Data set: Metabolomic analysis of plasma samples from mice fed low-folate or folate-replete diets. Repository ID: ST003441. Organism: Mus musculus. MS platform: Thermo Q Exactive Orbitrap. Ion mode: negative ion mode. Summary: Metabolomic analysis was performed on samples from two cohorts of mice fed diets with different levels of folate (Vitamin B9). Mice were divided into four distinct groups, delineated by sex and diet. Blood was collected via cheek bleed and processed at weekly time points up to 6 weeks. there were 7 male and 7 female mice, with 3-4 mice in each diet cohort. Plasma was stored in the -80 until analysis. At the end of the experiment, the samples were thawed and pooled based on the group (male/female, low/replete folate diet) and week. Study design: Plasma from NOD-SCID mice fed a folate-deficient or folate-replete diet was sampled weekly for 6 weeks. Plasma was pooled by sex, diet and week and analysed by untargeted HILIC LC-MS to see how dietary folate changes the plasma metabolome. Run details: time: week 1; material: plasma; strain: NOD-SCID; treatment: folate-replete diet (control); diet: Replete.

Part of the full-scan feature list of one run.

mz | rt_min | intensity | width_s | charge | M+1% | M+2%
213.077 | 8.18 | 5.1e4 | 80 | - | - | -
122.968 | 8.18 | 4.3e4 | 39 | - | - | -
154.948 | 8.20 | 4.7e5 | 87 | - | - | -
175.062 | 8.20 | 2.0e5 | 12 | - | - | -
146.083 | 8.20 | 8.3e4 | 27 | - | - | -
174.955 | 8.20 | 6.3e4 | 84 | - | - | -
90.971 | 8.20 | 6.2e4 | 88 | - | - | -
181.028 | 8.20 | 6.0e4 | 11 | - | - | -
344.103 | 8.22 | 2.6e5 | 9 | 1 | 15 | -
322.084 | 8.22 | 2.1e5 | 13 | - | - | -
220.937 | 8.22 | 3.8e4 | 35 | - | - | -
166.035 | 8.24 | 5.0e4 | 9 | - | - | -
111.020 | 8.26 | 1.9e5 | 14 | - | - | -
338.005 | 8.26 | 1.7e5 | 8 | - | - | -
162.961 | 8.26 | 5.8e4 | 28 | - | - | -
171.078 | 8.26 | 4.6e4 | 13 | - | - | -
280.904 | 8.26 | 3.9e4 | 9 | - | - | -
287.053 | 8.28 | 4.0e5 | 12 | 1 | 11 | -
102.056 | 8.28 | 1.2e5 | 22 | - | - | -
173.958 | 8.28 | 9.2e4 | 85 | - | - | -
100.986 | 8.28 | 7.8e4 | 160 | - | - | -
155.947 | 8.28 | 5.6e4 | 88 | - | - | -
327.058 | 8.28 | 5.5e4 | 19 | - | - | -
186.021 | 8.28 | 4.3e4 | 7 | - | - | -
807.019 | 8.30 | 1.3e5 | 19 | - | - | -
341.148 | 8.30 | 7.3e4 | 14 | - | - | -
739.682 | 8.30 | 7.3e4 | 14 | 3 | 85 | -
194.940 | 8.30 | 5.1e4 | 34 | - | - | -
260.114 | 8.30 | 5.0e4 | 9 | - | - | -
88.004 | 8.30 | 4.5e4 | 42 | - | - | -
967.023 | 8.30 | 4.3e4 | 11 | - | - | -
202.073 | 8.30 | 3.9e4 | 15 | - | - | -
167.011 | 8.32 | 8.7e4 | 9 | - | - | -
359.099 | 8.32 | 8.7e4 | 9 | - | - | -
197.023 | 8.32 | 8.7e4 | 9 | - | - | -
287.126 | 8.32 | 6.9e4 | 13 | - | - | -
214.073 | 8.32 | 5.2e4 | 8 | - | - | -
96.985 | 8.32 | 4.7e4 | 121 | - | - | -
248.060 | 8.32 | 4.4e4 | 20 | - | - | -
255.954 | 8.32 | 3.9e4 | 6 | - | - | -
195.051 | 8.34 | 3.1e5 | 12 | - | - | -
888.123 | 8.34 | 2.5e5 | 5 | - | - | -
167.013 | 8.34 | 1.9e5 | 11 | - | - | -
888.023 | 8.34 | 1.6e5 | 16 | - | - | -
888.422 | 8.34 | 9.6e4 | 21 | - | - | -
249.783 | 8.34 | 8.0e4 | 6 | - | - | -
359.049 | 8.34 | 7.9e4 | 12 | - | - | -
229.072 | 8.34 | 7.8e4 | 81 | - | - | -
869.519 | 8.34 | 7.1e4 | 29 | - | - | -
258.783 | 8.34 | 5.3e4 | 7 | - | - | -
100.041 | 8.34 | 5.2e4 | 18 | - | - | -
133.015 | 8.34 | 5.2e4 | 14 | - | - | -
233.103 | 8.34 | 4.6e4 | 12 | - | - | -
221.183 | 8.34 | 3.9e4 | 79 | - | - | -
189.004 | 8.36 | 4.9e5 | 9 | - | - | -
168.019 | 8.36 | 4.7e5 | 12 | - | - | -
167.852 | 8.36 | 4.3e5 | 8 | - | - | -
182.032 | 8.36 | 1.8e5 | 11 | - | - | -
171.848 | 8.36 | 1.5e5 | 9 | - | - | -
124.015 | 8.36 | 1.3e5 | 12 | - | - | -
413.144 | 8.36 | 8.2e4 | 7 | - | - | -
329.125 | 8.36 | 6.3e4 | 96 | - | - | -
305.082 | 8.36 | 5.9e4 | 14 | - | - | -
514.191 | 8.36 | 5.2e4 | 9 | - | - | -
205.072 | 8.36 | 4.3e4 | 38 | - | - | -
217.072 | 8.36 | 3.9e4 | 38 | - | - | -
166.014 | 8.38 | 4.8e5 | 11 | - | - | -
357.032 | 8.38 | 2.4e5 | 7 | - | - | -
347.048 | 8.38 | 1.8e5 | 7 | - | - | -
986.692 | 8.38 | 1.7e5 | 7 | - | - | -
807.110 | 8.38 | 1.5e5 | 19 | - | - | -
173.082 | 8.38 | 1.1e5 | 12 | - | - | -
267.748 | 8.38 | 1.1e5 | 7 | - | - | -
152.996 | 8.38 | 8.9e4 | 11 | - | - | -
269.747 | 8.38 | 6.6e4 | 7 | - | - | -
369.122 | 8.38 | 4.2e4 | 8 | - | - | -
222.765 | 8.40 | 4.6e5 | 7 | - | - | -
224.763 | 8.40 | 3.1e5 | 9 | - | - | -
887.923 | 8.40 | 2.8e5 | 9 | - | - | -
211.002 | 8.40 | 1.7e5 | 9 | - | - | -
739.850 | 8.40 | 1.2e5 | 11 | - | - | -
332.126 | 8.40 | 9.8e4 | 12 | - | - | -
331.054 | 8.40 | 6.4e4 | 7 | - | - | -
346.082 | 8.40 | 5.5e4 | 11 | - | - | -
265.751 | 8.40 | 5.5e4 | 6 | - | - | -
354.656 | 8.40 | 5.1e4 | 9 | - | - | -
165.006 | 8.40 | 4.7e4 | 11 | - | - | -
379.031 | 8.40 | 4.3e4 | 6 | - | - | -
303.059 | 8.42 | 3.6e5 | 8 | - | - | -
167.016 | 8.42 | 2.4e5 | 12 | - | - | -
163.025 | 8.42 | 1.9e5 | 13 | - | - | -
220.767 | 8.42 | 1.8e5 | 8 | - | - | -
413.073 | 8.42 | 1.5e5 | 7 | - | - | -
368.126 | 8.42 | 1.4e5 | 9 | - | - | -
739.766 | 8.42 | 1.3e5 | 8 | - | - | -
807.566 | 8.42 | 1.0e5 | 8 | - | - | -
179.019 | 8.42 | 1.0e5 | 11 | - | - | -
103.004 | 8.42 | 8.4e4 | 19 | - | - | -
226.761 | 8.42 | 8.0e4 | 8 | - | - | -
306.708 | 8.42 | 7.4e4 | 9 | - | - | -
